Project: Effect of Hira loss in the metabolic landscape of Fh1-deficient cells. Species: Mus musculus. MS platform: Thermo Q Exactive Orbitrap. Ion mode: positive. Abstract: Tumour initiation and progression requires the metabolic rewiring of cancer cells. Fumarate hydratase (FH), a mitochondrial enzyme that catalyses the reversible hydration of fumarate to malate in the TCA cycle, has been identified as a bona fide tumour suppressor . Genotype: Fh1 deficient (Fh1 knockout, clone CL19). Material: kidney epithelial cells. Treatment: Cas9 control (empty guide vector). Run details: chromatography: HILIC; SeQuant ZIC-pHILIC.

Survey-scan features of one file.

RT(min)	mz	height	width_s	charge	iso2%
20.81	149.117	2.9e5	59	-	-
20.81	142.050	2.2e5	25	-	-
20.83	88.076	2.0e6	8	-	-
20.83	215.094	1.1e6	65	-	-
20.83	113.071	8.0e5	28	-	-
20.83	212.112	5.9e5	55	-	-
20.83	135.101	4.9e5	247	-	-
20.85	149.071	3.6e5	120	-	-
20.85	212.130	2.9e5	6	-	-
20.87	129.138	5.6e5	46	-	-
20.87	252.048	4.1e5	62	-	-
20.87	348.028	3.9e5	51	-	-
20.87	251.054	3.9e5	55	-	-
20.87	445.665	2.1e5	19	-	-
20.89	98.983	7.7e5	230	-	-
20.89	394.352	2.2e5	12	-	-
20.89	212.062	2.2e5	15	-	-
20.89	438.378	2.0e5	12	-	-
20.91	212.078	6.2e5	26	-	-
20.91	342.217	3.2e5	21	-	-
20.91	213.148	2.7e5	18	-	-
20.91	259.190	2.6e5	13	-	-
20.91	406.222	2.6e5	26	-	-
20.91	340.122	2.1e5	13	-	-
20.91	166.086	2.1e5	29	-	-
20.93	254.994	2.4e5	38	-	-
20.95	124.087	2.2e6	29	-	-
20.95	336.310	2.4e5	8	-	-
20.96	346.031	9.5e5	279	-	-
20.96	200.173	5.6e5	78	-	-
20.96	328.201	4.0e5	24	-	-
20.96	290.186	3.6e5	21	-	-
20.96	251.175	3.3e5	47	-	-
20.96	350.326	3.2e5	12	-	-
20.96	550.708	3.0e5	25	-	-
20.96	220.133	2.5e5	26	-	-
20.96	316.188	2.0e5	15	-	-
20.96	288.253	2.0e5	15	-	-
20.98	90.091	1.7e6	48	-	-
20.98	102.128	1.4e6	50	-	-
20.98	125.071	1.3e6	33	-	-
20.98	243.149	2.7e5	32	-	-
20.98	212.072	2.6e5	18	-	-
20.98	91.054	2.4e5	5	-	-
20.98	90.055	2.4e5	28	-	-
20.98	155.107	2.3e5	12	-	-
20.98	236.081	2.1e5	50	-	-
21.00	74.097	1.5e6	65	-	-
21.00	128.082	4.0e5	54	-	-
21.00	139.050	3.4e5	26	-	-
21.00	223.096	3.1e5	53	-	-
21.00	237.196	3.1e5	15	-	-
21.00	92.071	3.0e5	72	-	-
21.00	247.226	3.0e5	19	-	-
21.00	72.081	2.7e5	11	-	-
21.00	209.165	2.6e5	19	-	-
21.00	275.175	2.5e5	25	-	-
21.00	107.070	2.3e5	12	-	-
21.00	156.077	2.3e5	92	-	-
21.02	212.116	2.4e5	13	-	-
21.02	117.066	2.3e5	14	-	-
21.04	388.226	1.5e6	12	1	-
21.06	279.159	1.7e6	25	1	-
21.06	249.185	4.9e5	11	-	-
21.06	208.169	2.9e5	24	-	-
21.06	356.279	2.8e5	13	-	-
21.06	198.185	2.4e5	37	-	-
21.08	149.023	1.4e6	58	-	-
21.08	354.206	3.3e5	20	-	-
21.08	172.133	2.6e5	54	-	-
21.08	258.279	2.4e5	13	-	-
21.08	294.206	2.3e5	14	-	-
21.10	212.117	2.2e5	17	-	-
21.12	228.195	3.6e5	37	-	-
21.14	200.201	2.4e5	20	-	-
21.14	205.086	2.4e5	31	-	-
21.16	220.169	1.0e6	13	1	-
21.16	226.180	2.7e5	18	-	-
21.16	228.232	2.1e5	13	-	-
21.18	391.284	7.3e5	21	1	-
21.18	202.180	4.0e5	71	-	-
21.20	212.081	7.3e5	21	-	-
21.20	419.315	2.5e5	18	-	-
21.22	537.165	5.6e5	31	-	-
21.24	114.091	1.6e6	84	-	-
21.24	139.050	3.6e5	37	-	-
21.24	129.102	2.7e5	24	-	-
21.26	147.076	2.5e5	11	-	-
21.26	199.180	2.2e5	42	-	-
21.26	447.346	2.1e5	15	-	-
21.28	124.087	2.2e6	7	-	-
21.28	538.162	3.4e5	39	-	-
21.28	338.341	3.2e5	13	-	-
21.28	578.273	2.2e5	13	-	-
21.34	250.988	6.1e5	31	-	-
21.38	610.183	1.2e6	38	1	-
21.38	684.202	9.9e5	46	-	-
21.38	404.186	4.8e5	18	-	-
21.38	613.182	2.5e5	18	1	-
21.38	680.479	2.3e5	24	-	-
21.44	102.128	8.7e5	24	-	-
21.44	212.112	2.8e5	72	-	-
21.50	372.232	2.2e5	15	-	-
21.52	79.021	2.4e6	14	-	-
21.52	151.032	1.6e6	28	-	-
21.52	685.202	6.4e5	40	-	-
21.52	686.200	5.2e5	41	-	-
21.52	612.181	4.2e5	38	-	-
21.52	170.118	2.1e5	81	-	-
21.57	90.091	1.4e6	37	-	-
21.59	234.133	2.5e5	32	-	-
21.59	209.069	2.0e5	61	-	-
21.63	88.076	2.1e6	7	-	-
21.63	758.220	6.8e5	44	1	-
21.63	687.200	2.3e5	50	-	-
21.71	760.219	4.1e5	47	1	-
21.71	832.239	4.0e5	66	-	-
21.71	233.915	2.2e5	67	-	-
21.73	79.021	2.2e6	7	-	-
21.83	833.239	3.3e5	55	-	-
21.83	103.955	2.1e5	87	-	-
21.87	212.078	2.8e5	51	-	-
21.89	834.238	2.5e5	61	1	-
22.03	98.984	4.7e5	12	-	-
22.05	88.076	1.8e6	13	-	-
22.20	79.021	2.1e6	8	-	-
22.20	139.050	3.8e5	32	-	-
22.28	214.253	3.9e5	51	-	-
22.34	98.984	4.9e5	7	-	-
22.38	79.021	2.3e6	11	-	-
22.40	242.284	2.7e5	39	-	-
22.56	88.076	2.1e6	25	-	-
22.66	90.091	1.4e6	70	-	-
22.66	304.299	5.3e5	35	1	-
22.80	228.268	2.3e6	24	1	-
22.84	139.050	3.4e5	27	-	-
23.05	146.165	2.0e6	31	-	-
23.09	212.078	2.2e5	32	-	-
23.17	406.202	2.1e6	67	-	-
23.27	88.076	1.9e6	15	-	-
23.27	407.205	5.9e5	65	-	-
23.37	212.087	7.3e5	11	-	-
23.39	146.165	2.1e6	20	-	-
23.41	79.021	2.3e6	14	-	-
23.43	212.078	2.3e5	21	-	-
23.45	186.222	1.6e6	119	1	-
23.47	146.165	2.1e6	6	-	-
23.48	212.112	2.2e5	37	-	-
23.58	88.076	2.2e6	35	-	-
23.58	114.091	1.4e6	134	-	-
23.58	86.096	2.1e5	22	-	-
23.82	212.077	2.3e5	20	-	-
23.86	146.165	2.1e6	17	-	-
23.90	90.091	1.9e6	48	-	-
24.02	212.078	3.0e5	24	-	-
24.11	130.159	1.0e6	50	1	-
24.17	88.076	1.8e6	14	-	-
24.19	212.112	2.7e5	48	-	-
24.23	212.081	4.5e5	136	-	-
24.25	79.021	1.7e6	8	-	-
24.27	79.021	2.3e6	29	-	-
24.27	90.091	1.7e6	18	-	-
24.45	90.091	1.5e6	13	-	-
24.55	79.021	2.0e6	11	-	-
24.63	98.984	4.8e5	12	-	-
24.64	213.094	9.4e5	40	-	-
24.70	88.076	2.3e6	45	-	-
24.70	92.071	2.8e5	12	-	-
24.70	94.065	2.2e5	12	-	-
24.86	90.091	1.7e6	13	-	-
